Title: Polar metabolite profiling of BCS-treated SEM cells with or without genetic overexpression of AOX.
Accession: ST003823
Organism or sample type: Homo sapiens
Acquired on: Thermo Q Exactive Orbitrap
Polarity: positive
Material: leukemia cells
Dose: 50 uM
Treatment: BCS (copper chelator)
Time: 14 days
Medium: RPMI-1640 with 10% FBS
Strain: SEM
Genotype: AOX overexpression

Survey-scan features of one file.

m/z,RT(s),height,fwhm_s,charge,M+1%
232.154,227,2.1e6,23,1,13
114.091,232,7.6e5,7,-,-
448.974,234,1.9e6,65,1,8
410.938,234,1.2e6,66,1,17
445.950,234,6.8e5,51,1,12
445.943,234,6.4e5,62,1,13
257.076,235,7.2e5,57,-,-
118.086,241,1.1e6,28,-,-
445.976,243,9.5e7,63,1,19
114.091,243,7.6e5,28,-,-
180.086,244,9.8e5,29,1,8
136.061,268,1.1e7,15,1,5
114.066,270,1.6e6,6,-,-
114.091,272,7.0e5,20,-,-
114.066,278,2.6e6,10,1,5
117.085,278,1.3e6,13,1,5
289.054,278,1.0e6,19,1,13
220.117,279,4.4e6,72,1,10
117.085,281,1.5e6,13,1,4
130.159,281,7.0e5,9,-,-
88.075,297,1.0e6,12,1,6
88.075,301,1.3e6,10,1,5
166.086,304,1.0e7,20,1,9
129.104,304,9.5e6,19,-,-
120.080,304,4.4e6,19,1,6
175.110,304,1.6e6,19,-,-
128.101,304,7.0e5,19,-,-
176.113,306,1.9e7,20,-,-
130.159,316,1.9e6,16,1,11
811.969,320,2.3e6,61,-,-
413.981,320,1.3e6,48,1,12
140.107,320,5.9e5,7,1,10
158.117,323,4.2e6,16,-,-
129.104,323,1.8e6,9,-,-
140.107,325,6.9e5,7,1,8
414.003,326,1.8e8,61,1,18
378.967,326,2.0e6,61,1,18
809.971,328,1.0e7,60,1,37
812.971,328,7.1e5,64,-,-
414.032,329,9.6e5,63,1,18
414.027,330,7.2e5,15,1,22
353.115,332,5.8e6,7,1,19
86.096,333,3.7e6,6,-,-
528.073,333,6.0e5,12,1,17
351.008,335,1.8e6,78,-,-
364.987,335,1.8e6,75,1,14
367.003,335,9.9e5,22,1,16
336.022,335,9.2e5,44,-,-
352.017,335,5.8e5,82,1,13
168.011,336,3.0e6,73,1,8
335.014,336,9.0e5,25,-,-
337.030,338,5.9e6,46,1,14
133.105,338,2.2e6,16,1,2
319.019,338,1.6e6,41,1,13
139.119,339,2.1e7,16,-,-
86.096,339,7.0e6,13,-,-
418.959,339,4.5e6,22,1,15
814.927,339,2.0e6,37,1,35
138.115,339,8.9e5,16,-,-
212.095,341,5.5e6,56,1,7
158.117,344,4.5e6,19,1,8
434.933,344,1.1e6,27,1,17
239.138,344,6.1e5,75,-,-
127.061,345,7.3e6,15,1,4
136.062,345,6.9e5,84,-,-
204.123,351,3.5e6,19,1,11
112.050,351,7.7e5,15,-,-
171.112,353,1.6e6,27,-,-
171.112,359,1.7e6,24,1,11
118.086,362,4.0e7,18,1,6
132.102,362,3.0e7,18,-,-
92.110,362,4.8e6,19,-,-
87.100,362,5.4e5,16,-,-
176.139,362,5.1e5,16,1,9
86.096,366,9.1e6,13,-,-
156.072,367,1.4e6,4,-,-
133.072,367,6.2e5,15,-,-
130.159,370,1.7e6,28,1,9
100.112,373,6.1e5,81,-,-
102.055,376,9.9e5,33,1,4
188.070,381,5.7e6,19,1,12
205.097,381,4.7e6,19,1,12
150.058,382,9.3e6,22,1,6
133.032,382,3.8e6,22,1,6
109.063,382,1.1e6,22,-,-
158.068,382,1.0e6,21,-,-
104.053,382,5.6e5,21,-,-
156.072,384,2.2e7,21,-,-
138.048,384,7.6e6,21,-,-
155.068,384,9.5e5,21,-,-
171.112,385,1.7e6,17,-,-
414.004,385,1.1e6,6,-,-
178.122,404,5.2e5,20,1,9
152.056,405,1.6e6,14,1,6
113.107,407,7.2e6,14,1,7
102.127,408,9.0e5,27,1,7
161.164,408,6.5e5,21,1,7
418.959,417,5.4e6,8,-,-
414.004,417,5.2e6,6,1,16
337.030,417,3.2e6,6,1,13
132.102,417,3.1e6,6,-,-
158.154,417,1.3e6,17,1,8
434.933,417,1.1e6,9,-,-
150.058,417,1.0e6,6,-,-
319.019,417,1.0e6,6,-,-
233.076,417,1.0e6,6,-,-
173.201,417,8.7e5,189,1,13
138.048,417,8.7e5,6,-,-
86.096,417,8.0e5,6,-,-
104.070,417,7.7e5,96,-,-
203.139,417,5.5e5,18,1,9
445.976,417,5.4e5,6,-,-
192.050,417,5.3e5,6,-,-
129.102,419,2.1e6,18,1,6
165.051,419,6.8e5,30,1,5
120.065,423,9.5e5,20,-,-
234.076,423,6.7e5,12,1,9
219.097,423,6.4e5,11,1,9
388.985,425,3.4e6,9,1,15
404.959,425,9.1e5,9,1,15
130.050,425,7.8e5,11,-,-
189.087,425,5.4e5,9,-,-
124.100,426,8.3e6,6,-,-
194.048,426,1.5e6,9,1,6
337.030,426,1.5e6,9,1,15
367.003,426,1.1e6,7,-,-
182.048,426,9.2e5,9,-,-
191.102,426,7.1e5,9,-,-
190.107,426,5.4e5,10,-,-
118.086,428,8.9e6,13,1,6
282.082,428,4.1e6,9,1,10
122.084,428,1.9e6,4,-,-
171.112,428,1.5e6,48,-,-
117.074,428,7.6e5,4,-,-
77.091,429,2.7e6,10,-,-
170.092,429,2.7e6,12,1,7
72.081,429,1.4e6,10,1,5
74.096,432,1.4e6,51,-,-
114.091,432,9.0e5,238,-,-
156.101,435,7.0e5,15,-,-
70.065,437,4.4e6,9,1,6
88.112,437,1.4e6,33,1,4
116.066,437,1.1e6,9,-,-
194.102,438,1.6e6,13,1,8
75.075,438,1.3e6,15,-,-
88.075,438,1.2e6,106,1,5
116.070,440,1.7e8,16,1,0
122.084,440,2.6e7,15,-,-
117.074,440,9.6e6,16,1,2
121.081,440,8.7e5,13,-,-
378.137,441,2.8e6,12,1,20
263.075,443,3.6e6,21,1,11
245.065,443,1.2e6,17,1,10
130.159,443,9.8e5,13,-,-
230.186,443,6.8e5,18,1,17
116.076,443,5.3e5,15,-,-
88.075,446,1.2e6,98,-,-
136.075,449,2.9e6,6,1,9
130.159,450,9.6e5,73,-,-
182.081,452,1.2e7,12,1,10
165.054,452,3.2e6,12,1,9
127.076,452,8.4e5,12,-,-
156.074,452,8.1e5,12,-,-
192.108,453,2.1e7,12,-,-
174.084,453,4.7e6,12,-,-
145.099,453,4.1e6,12,-,-
130.067,453,1.4e6,12,-,-
191.105,453,1.3e6,12,-,-
123.044,453,8.6e5,12,1,8
122.081,455,3.9e6,12,1,5
206.102,458,2.1e6,15,1,10
162.112,459,7.6e5,5,-,-
162.112,470,9.8e6,12,1,8
146.117,475,2.1e6,14,1,7
175.107,482,2.0e6,12,1,8
166.053,487,5.6e6,11,1,6
104.070,487,1.4e6,67,1,5
172.067,487,1.0e6,9,-,-
198.089,487,8.2e5,11,-,-
118.086,488,2.6e6,95,-,-
116.070,490,2.7e6,5,-,-
171.112,490,1.6e6,53,-,-
414.004,490,8.7e5,6,-,-
166.071,490,8.6e5,6,-,-
269.039,493,3.7e6,9,1,6
204.086,493,2.0e6,9,1,8
180.086,493,1.5e6,10,1,7
247.057,494,1.1e7,9,1,7
205.068,494,1.8e6,10,1,8
235.092,494,9.1e5,10,-,-
258.044,494,7.8e5,7,-,-
173.021,494,7.6e5,9,-,-
239.138,494,7.6e5,17,1,15
285.013,494,5.6e5,9,-,-
191.066,494,5.1e5,21,-,-
323.011,496,8.4e6,10,1,7
319.004,496,4.1e6,10,1,11
225.071,496,1.8e6,14,1,6
344.992,496,1.7e6,9,1,8
183.086,496,1.1e6,7,-,-
340.985,496,8.2e5,9,1,12
285.046,496,6.3e5,12,-,-
144.029,496,5.9e5,14,-,-
499.055,496,5.2e5,12,-,-
212.095,497,1.4e7,17,1,8
192.050,497,1.3e7,12,1,7
174.039,497,1.3e7,10,1,7
210.060,497,4.6e6,9,1,7
713.060,497,2.9e6,12,1,9
337.030,497,2.9e6,10,1,15
711.063,497,2.4e6,12,1,7
338.049,497,2.3e6,12,-,-
190.034,497,1.9e6,12,1,6
340.045,497,1.8e6,12,-,-
208.045,497,1.4e6,12,1,7
209.076,497,1.3e6,14,1,9
717.054,497,1.2e6,12,1,5
338.340,497,1.2e6,10,1,22
336.052,497,1.2e6,13,-,-
709.066,497,1.2e6,12,1,9
146.045,497,1.2e6,10,-,-
156.029,497,1.1e6,10,1,7
446.051,497,1.0e6,12,-,-
177.043,497,8.7e5,13,-,-
444.054,497,8.3e5,12,-,-
179.040,497,8.2e5,13,-,-
319.018,497,8.1e5,10,1,18
342.042,497,7.7e5,13,-,-
147.028,497,6.2e5,7,-,-
448.048,497,6.2e5,12,-,-
111.007,497,5.1e5,9,-,-
148.060,499,7.8e5,17,-,-
233.026,499,5.3e5,11,-,-
232.042,500,6.4e6,14,1,6
214.032,502,1.8e6,17,1,6
230.026,502,1.6e6,17,1,7
74.096,503,2.8e6,61,1,5
120.065,517,8.4e6,11,1,5
102.055,517,1.4e6,11,1,4
74.060,517,9.6e5,11,1,4
125.076,519,4.5e6,12,-,-
107.065,519,6.5e5,12,-,-
78.067,519,5.8e5,12,-,-
156.076,523,1.1e7,19,1,7
110.071,523,7.4e5,21,1,7
165.088,525,1.9e7,21,-,-
118.079,525,2.0e6,21,-,-
86.060,525,1.5e6,13,1,5
164.084,525,8.5e5,19,-,-
132.065,526,6.0e7,16,1,6
355.066,526,1.1e6,15,1,13
132.076,529,2.0e7,12,1,5
280.091,531,7.6e5,9,1,25
441.161,532,2.4e7,10,1,21
189.196,532,1.2e6,33,1,14
74.096,534,1.6e6,21,-,-
104.107,534,7.1e5,6,-,-
258.109,535,1.1e8,10,1,8
90.055,535,6.6e6,12,1,3
94.062,535,3.4e6,10,-,-
232.042,535,3.2e6,7,1,7
148.060,535,2.6e6,4,-,-
230.026,535,1.1e6,7,-,-
129.066,535,9.9e5,10,1,7
442.125,535,6.4e5,6,-,-
124.999,535,5.2e5,10,-,-
333.085,537,4.2e7,35,1,11
336.088,537,6.1e6,35,1,8
276.997,537,1.1e6,32,-,-
143.056,537,1.0e6,7,-,-
666.128,537,8.4e5,12,1,30
204.043,537,5.5e5,35,-,-
192.050,538,5.2e6,15,-,-
174.039,538,2.9e6,16,1,8
337.029,538,2.4e6,16,1,14
319.018,538,8.5e5,15,1,14
323.093,538,7.4e5,15,-,-
148.003,538,7.0e5,18,-,-
379.085,538,6.1e5,28,-,-
773.068,538,6.1e5,9,1,19
126.022,540,2.3e7,10,1,2
199.021,540,6.3e6,30,-,-
251.036,540,1.8e6,10,-,-
362.059,540,1.7e6,27,-,-
210.060,540,1.1e6,18,-,-
501.065,540,5.1e5,9,1,19
159.028,541,8.6e5,16,-,-
113.023,541,7.0e5,18,-,-
338.340,541,6.1e5,15,1,27
177.039,543,3.7e7,15,1,7
141.018,543,8.2e6,19,1,7
129.018,543,5.5e6,9,1,5
95.012,543,3.5e6,10,1,6
194.065,543,3.4e6,19,1,7
368.080,543,1.9e6,19,1,15
377.085,543,1.1e6,28,-,-
110.027,544,7.7e6,13,1,2
486.070,544,9.2e5,16,1,15
92.016,544,6.5e5,10,-,-
111.007,544,6.1e5,18,-,-
85.028,544,5.3e5,19,-,-
373.035,546,9.0e5,22,1,16
170.057,547,3.3e7,12,1,4
361.055,547,1.3e7,27,-,-
348.068,547,6.3e6,10,1,12
378.081,547,4.5e6,28,-,-
237.005,547,1.2e6,27,-,-
255.016,547,1.2e6,27,-,-
130.043,547,7.0e5,13,-,-
72.080,547,5.8e5,9,-,-
84.044,549,7.6e6,7,1,6
360.059,549,3.6e6,27,-,-
101.071,549,2.1e6,7,-,-
394.076,549,6.1e5,24,1,24
130.054,550,1.2e6,16,-,-
130.044,550,9.8e5,10,-,-
147.069,550,8.1e5,12,-,-
147.081,550,7.8e5,13,-,-
146.092,550,6.5e5,12,-,-
130.050,553,2.3e8,13,1,0
147.076,553,2.0e8,12,1,0
177.039,553,2.0e7,9,-,-
131.053,553,1.3e7,13,1,2
148.079,553,1.1e7,12,1,2
84.044,553,1.1e7,6,1,4
171.076,553,3.6e6,13,1,6
101.071,553,3.3e6,7,1,4
148.073,553,1.5e6,12,1,6
104.107,554,7.5e6,18,1,5
87.055,554,1.8e6,4,-,-
414.004,554,9.0e5,6,-,-
332.560,554,8.0e5,10,2,51
102.055,554,7.5e5,15,-,-
116.070,554,6.7e5,6,-,-
418.959,554,6.6e5,7,-,-
136.061,554,6.5e5,18,-,-
664.112,556,8.0e6,10,1,24
848.124,556,7.4e5,9,1,38
216.062,556,6.0e5,9,-,-
102.127,556,5.6e5,13,-,-
116.034,557,3.4e6,4,1,6
123.055,557,7.6e5,12,-,-
375.038,557,7.4e5,31,-,-
284.028,557,7.0e5,19,2,25
133.060,559,1.1e8,10,1,0
87.055,559,8.8e6,9,1,3
134.064,559,4.9e6,10,1,13
90.055,559,1.5e6,4,-,-
74.023,559,1.1e6,7,-,-
88.039,559,1.1e6,10,-,-
551.072,559,5.2e5,24,-,-
116.034,560,4.6e6,7,1,4
493.109,560,1.8e6,10,1,18
134.057,560,7.7e5,9,-,-
382.041,562,2.1e6,32,-,-
217.081,562,1.1e6,9,1,8
743.084,562,6.4e5,25,1,28
383.037,563,8.7e6,32,1,13
90.055,563,3.0e6,7,1,3
399.010,563,1.2e6,34,1,18
166.071,563,5.7e5,32,-,-
190.071,565,1.0e6,9,1,11
224.076,565,7.3e5,9,-,-
180.086,566,8.8e5,10,-,-
212.052,566,8.2e5,7,-,-
104.070,568,6.5e6,10,1,4
162.076,568,2.8e6,13,1,7
106.050,568,2.1e6,13,-,-
87.044,568,1.2e6,9,-,-
86.060,568,1.1e6,10,1,5
361.181,569,5.5e5,13,1,13
148.060,571,4.7e7,6,-,-
84.044,571,4.3e6,6,-,-
118.086,571,2.6e6,28,-,-
88.112,571,5.2e5,19,-,-
76.039,572,6.5e5,15,-,-
110.057,572,5.8e5,15,-,-
131.053,574,3.5e6,9,1,11
74.096,574,1.8e6,34,-,-
265.111,574,6.3e5,33,1,14
355.066,575,1.8e6,15,1,13
252.107,575,1.1e6,10,-,-
170.042,575,7.6e5,7,-,-
146.165,575,7.1e5,28,-,-
148.060,577,1.5e8,10,1,6
130.050,577,7.3e7,12,1,5
84.044,577,9.9e6,9,1,4
102.055,577,7.4e6,10,1,4
154.074,577,4.8e6,12,-,-
171.076,577,1.6e6,10,1,8
136.063,577,1.4e6,7,-,-
131.034,577,8.4e5,9,-,-
149.057,577,5.9e5,10,-,-
317.081,577,5.9e5,10,1,19
238.044,577,5.4e5,9,-,-
216.062,578,1.7e6,10,1,6
399.142,583,5.7e6,16,1,14
156.042,583,1.3e6,13,-,-
159.076,583,8.3e5,15,-,-
98.984,583,5.7e5,6,-,-
